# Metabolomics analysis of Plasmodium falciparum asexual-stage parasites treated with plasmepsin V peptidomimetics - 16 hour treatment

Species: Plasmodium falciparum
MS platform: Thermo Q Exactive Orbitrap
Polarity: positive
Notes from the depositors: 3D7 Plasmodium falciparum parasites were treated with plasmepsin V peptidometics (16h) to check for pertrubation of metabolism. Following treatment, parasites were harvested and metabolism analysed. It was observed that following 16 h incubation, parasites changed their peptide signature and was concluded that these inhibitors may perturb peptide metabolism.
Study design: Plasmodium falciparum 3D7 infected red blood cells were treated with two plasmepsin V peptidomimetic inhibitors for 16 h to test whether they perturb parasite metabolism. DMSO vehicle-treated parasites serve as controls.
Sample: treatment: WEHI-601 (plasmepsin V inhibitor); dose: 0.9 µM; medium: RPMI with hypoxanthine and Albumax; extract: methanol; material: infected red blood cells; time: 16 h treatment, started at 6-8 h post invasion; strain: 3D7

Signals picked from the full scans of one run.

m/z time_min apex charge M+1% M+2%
800.571 16.15 4.3e4 - - -
88.076 16.15 4.3e4 - - -
763.606 16.15 4.1e4 - - -
401.142 16.17 5.3e4 - - -
750.592 16.18 8.1e4 - - -
329.004 16.18 6.6e4 - - -
652.628 16.18 3.8e4 - - -
850.546 16.20 7.6e4 1 18 -
177.879 16.20 4.6e4 - - -
600.662 16.21 5.3e4 - - -
748.608 16.21 4.8e4 - - -
538.743 16.25 7.1e4 - - -
300.203 16.28 6.8e4 - - -
251.629 16.28 5.7e4 - - -
440.787 16.28 5.5e4 - - -
212.074 16.28 3.9e4 - - -
378.785 16.29 9.4e4 - - -
351.250 16.29 4.7e4 - - -
732.606 16.29 3.7e4 - - -
812.588 16.31 8.7e4 - - -
209.068 16.31 5.2e4 - - -
564.689 16.31 4.8e4 - - -
262.139 16.31 4.5e4 - - -
950.504 16.31 4.3e4 1 82 -
746.620 16.31 3.7e4 - - -
614.669 16.33 6.0e4 - - -
304.161 16.33 5.6e4 - - -
290.145 16.33 4.9e4 - - -
1114.444 16.33 3.9e4 - - -
676.656 16.36 9.2e4 - - -
544.711 16.36 3.7e4 - - -
96.928 16.37 1.4e5 - - -
309.058 16.37 1.3e5 - - -
814.583 16.37 1.1e5 - - -
640.697 16.37 9.0e4 - - -
813.582 16.37 5.0e4 - - -
227.152 16.37 4.9e4 - - -
148.039 16.37 4.6e4 - - -
199.169 16.37 4.6e4 - - -
595.685 16.37 3.9e4 - - -
682.629 16.37 3.8e4 - - -
172.984 16.39 1.4e5 - - -
302.565 16.39 6.3e4 - - -
678.654 16.39 6.1e4 - - -
840.608 16.39 5.4e4 - - -
876.568 16.41 5.7e4 - - -
938.565 16.41 4.0e4 - - -
1014.492 16.41 4.0e4 - - -
664.643 16.41 3.8e4 - - -
852.540 16.42 6.2e4 - - -
152.055 16.42 4.7e4 - - -
462.348 16.42 4.5e4 - - -
540.742 16.42 4.2e4 - - -
912.543 16.42 4.1e4 - - -
738.655 16.46 8.4e4 - - -
576.700 16.46 7.6e4 - - -
914.538 16.46 5.8e4 - - -
514.710 16.46 4.5e4 - - -
696.637 16.46 3.7e4 - - -
778.609 16.47 4.7e4 - - -
1013.495 16.47 4.1e4 - - -
714.625 16.49 8.5e4 - - -
740.653 16.49 6.6e4 - - -
243.037 16.49 4.0e4 - - -
476.743 16.50 9.8e4 - - -
340.338 16.50 5.6e4 - - -
205.081 16.50 5.5e4 - - -
493.299 16.50 4.8e4 - - -
210.940 16.50 4.2e4 - - -
526.372 16.50 4.1e4 - - -
227.199 16.52 5.3e4 - - -
398.324 16.54 4.6e4 - - -
370.207 16.54 4.4e4 - - -
638.699 16.55 1.6e5 - - -
452.359 16.57 4.7e4 - - -
578.698 16.57 4.7e4 - - -
645.663 16.57 4.2e4 - - -
453.429 16.57 4.1e4 - - -
642.972 16.58 5.8e4 - - -
212.074 16.58 5.6e4 - - -
227.152 16.58 5.5e4 - - -
430.627 16.58 3.9e4 - - -
96.928 16.60 1.1e5 - - -
405.009 16.60 8.7e4 - - -
605.018 16.60 8.5e4 1 17 -
776.614 16.60 8.1e4 - - -
177.091 16.60 4.8e4 - - -
713.625 16.60 4.6e4 - - -
584.088 16.62 1.8e5 1 25 -
478.742 16.62 4.5e4 - - -
291.129 16.62 4.1e4 - - -
272.233 16.62 3.8e4 - - -
838.611 16.63 7.2e4 - - -
452.699 16.63 4.7e4 - - -
695.641 16.63 4.2e4 - - -
912.541 16.65 4.5e4 - - -
204.134 16.65 4.2e4 - - -
340.190 16.67 1.2e5 - - -
227.138 16.67 7.2e4 - - -
340.315 16.67 6.4e4 - - -
752.583 16.67 4.0e4 - - -
826.594 16.67 3.8e4 - - -
727.636 16.67 3.7e4 - - -
302.565 16.68 7.5e4 - - -
414.741 16.72 4.8e4 - - -
340.326 16.72 4.2e4 - - -
230.247 16.72 3.9e4 - - -
342.265 16.73 4.5e4 - - -
617.177 16.75 4.2e4 - - -
279.686 16.81 2.8e5 2 42 -
372.544 16.83 2.4e5 2 29 -
744.081 16.83 1.7e5 - - -
622.033 16.85 5.7e4 - - -
340.191 16.85 4.6e4 - - -
278.063 16.88 1.5e5 - - -
337.172 16.88 6.4e4 - - -
745.084 16.88 5.8e4 - - -
227.199 16.88 5.4e4 - - -
123.055 16.88 4.1e4 - - -
349.766 16.90 7.8e4 - - -
472.376 16.90 7.1e4 - - -
261.037 16.91 8.8e4 - - -
225.015 16.91 4.5e4 - - -
298.993 16.93 1.2e5 - - -
243.026 16.93 4.2e4 - - -
277.103 16.93 3.9e4 - - -
453.409 16.95 5.9e4 - - -
336.948 16.96 8.0e4 - - -
360.238 16.96 4.9e4 - - -
203.052 16.96 3.9e4 - - -
622.725 16.96 3.8e4 - - -
472.881 16.96 3.7e4 - - -
498.401 16.98 6.5e4 - - -
374.903 16.98 3.7e4 - - -
340.203 16.99 4.7e4 - - -
151.032 17.01 3.8e4 - - -
298.813 17.06 5.6e4 - - -
212.061 17.06 4.0e4 - - -
340.338 17.08 6.5e4 - - -
430.124 17.08 5.0e4 - - -
340.315 17.08 4.8e4 - - -
212.134 17.08 3.7e4 - - -
453.236 17.08 3.7e4 - - -
374.155 17.09 1.5e5 1 19 -
351.250 17.09 3.8e4 - - -
340.293 17.14 4.4e4 - - -
340.178 17.18 1.0e5 - - -
340.326 17.18 8.9e4 - - -
310.829 17.18 8.1e4 - - -
453.222 17.18 5.6e4 - - -
272.233 17.18 3.8e4 - - -
134.045 17.21 1.6e5 - - -
252.962 17.21 5.7e4 - - -
216.867 17.21 5.2e4 - - -
327.008 17.21 4.6e4 - - -
227.212 17.23 5.3e4 - - -
215.006 17.24 3.3e5 - - -
212.074 17.24 5.5e4 - - -
159.040 17.24 3.8e4 - - -
340.081 17.28 1.9e5 - - -
243.026 17.28 4.2e4 - - -
1049.383 17.28 3.7e4 - - -
453.447 17.29 5.2e4 - - -
132.102 17.29 4.7e4 - - -
415.992 17.31 4.7e4 - - -
176.894 17.31 4.5e4 - - -
729.023 17.33 6.5e4 1 36 -
260.053 17.33 4.3e4 - - -
378.036 17.34 1.1e5 - - -
1070.315 17.34 1.0e5 1 48 18
194.032 17.34 8.9e4 - - -
340.203 17.34 5.5e4 - - -
239.139 17.34 4.5e4 - - -
764.979 17.34 3.8e4 - - -
209.068 17.36 1.2e5 - - -
484.275 17.36 1.1e5 1 37 -
221.042 17.36 4.2e4 - - -
212.079 17.36 4.0e4 - - -
348.044 17.36 3.7e4 - - -
727.025 17.38 2.2e5 1 22 -
508.002 17.38 2.0e5 - - -
484.115 17.38 8.1e4 - - -
616.167 17.38 6.7e4 - - -
673.096 17.38 6.7e4 - - -
346.046 17.39 2.2e5 - - -
689.069 17.39 1.8e5 1 30 28
825.000 17.39 4.3e4 - - -
787.044 17.41 7.6e4 1 19 -
908.261 17.41 5.9e4 - - -
215.094 17.41 4.1e4 - - -
342.265 17.41 3.9e4 - - -
340.191 17.42 1.1e5 - - -
227.138 17.42 7.0e4 - - -
711.049 17.42 6.8e4 - - -
212.134 17.42 4.7e4 - - -
635.139 17.44 1.1e5 1 31 -
187.000 17.46 1.6e5 - - -
347.166 17.46 1.0e5 - - -
227.213 17.49 5.5e4 - - -
212.128 17.49 5.4e4 - - -
